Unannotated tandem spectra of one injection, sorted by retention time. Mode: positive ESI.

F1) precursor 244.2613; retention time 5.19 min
mz,intensity
118.049,5
127.072,8
146.961,4
154.883,8
167.940,6
197.009,8
210.127,8
211.135,6
226.186,6
227.190,5
242.248,10
242.284,4
242.750,6
244.261,100

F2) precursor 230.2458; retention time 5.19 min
mz,intensity
115.984,10
127.926,11
157.087,13
186.956,13
188.928,11
211.172,17
211.204,9
212.243,13
216.932,11
226.167,18
228.058,7
228.232,11
228.267,35
230.247,100

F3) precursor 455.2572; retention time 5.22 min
mz,intensity
114.127,24
153.139,31
171.063,36
225.098,33
269.144,35
269.173,26
307.200,34
309.174,32
333.207,27
341.158,47
381.230,23
411.348,32
453.229,35
455.254,100

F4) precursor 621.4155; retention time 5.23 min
mz,intensity
133.101,7
197.074,7
224.913,6
275.099,7
296.255,6
317.165,8
395.202,7
419.172,9
436.232,8
473.268,10
481.028,10
605.644,6
619.371,7
621.416,100

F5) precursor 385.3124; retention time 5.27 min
mz,intensity
109.114,23
195.056,24
226.177,28
227.052,23
270.170,24
283.280,22
299.188,25
321.233,25
345.241,26
362.366,25
369.268,24
383.190,23
383.249,25
385.316,100

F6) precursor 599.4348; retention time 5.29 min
mz,intensity
108.087,42
118.092,38
149.097,34
175.130,44
229.090,31
270.975,30
280.253,34
292.209,43
397.191,36
563.246,33
581.286,46
583.312,40
595.935,42
597.332,100

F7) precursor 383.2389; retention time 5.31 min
mz,intensity
103.964,32
195.782,40
214.208,22
252.208,24
294.176,30
298.114,22
317.211,26
361.257,24
362.294,22
363.204,29
364.259,30
380.263,32
381.188,39
381.266,100

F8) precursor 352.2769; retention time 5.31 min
mz,intensity
109.131,72
123.081,67
128.063,100
251.128,67
255.070,54
292.104,63
309.156,58
331.201,79
331.295,65
333.214,63
334.268,53
337.072,72
350.187,67
350.310,63

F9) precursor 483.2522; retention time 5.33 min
mz,intensity
226.959,14
255.090,13
269.225,16
295.149,13
327.218,12
334.167,13
334.228,17
379.833,12
420.122,13
435.222,12
446.227,14
463.370,12
481.237,18
483.258,100

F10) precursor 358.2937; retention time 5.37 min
mz,intensity
135.000,19
135.055,31
237.225,19
243.952,29
249.146,28
255.144,33
268.273,27
269.271,36
301.678,28
333.309,25
340.281,20
343.199,25
355.230,20
358.293,100

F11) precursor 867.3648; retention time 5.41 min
mz,intensity
177.052,9
301.171,9
308.247,11
325.112,9
347.207,9
437.188,8
444.531,9
453.167,100
454.172,8
455.170,19
456.188,8
457.170,9
545.246,8
610.370,8

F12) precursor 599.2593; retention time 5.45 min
mz,intensity
142.935,30
222.986,8
225.065,7
226.893,7
259.136,8
268.263,9
277.140,7
311.127,32
312.135,20
427.176,8
431.073,8
459.334,8
505.979,9
599.261,100

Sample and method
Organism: Homo sapiens
Instrument: maXis
Preparation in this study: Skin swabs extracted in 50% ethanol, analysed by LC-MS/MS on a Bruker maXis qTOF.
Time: day 1
Material: facial skin swab
Study: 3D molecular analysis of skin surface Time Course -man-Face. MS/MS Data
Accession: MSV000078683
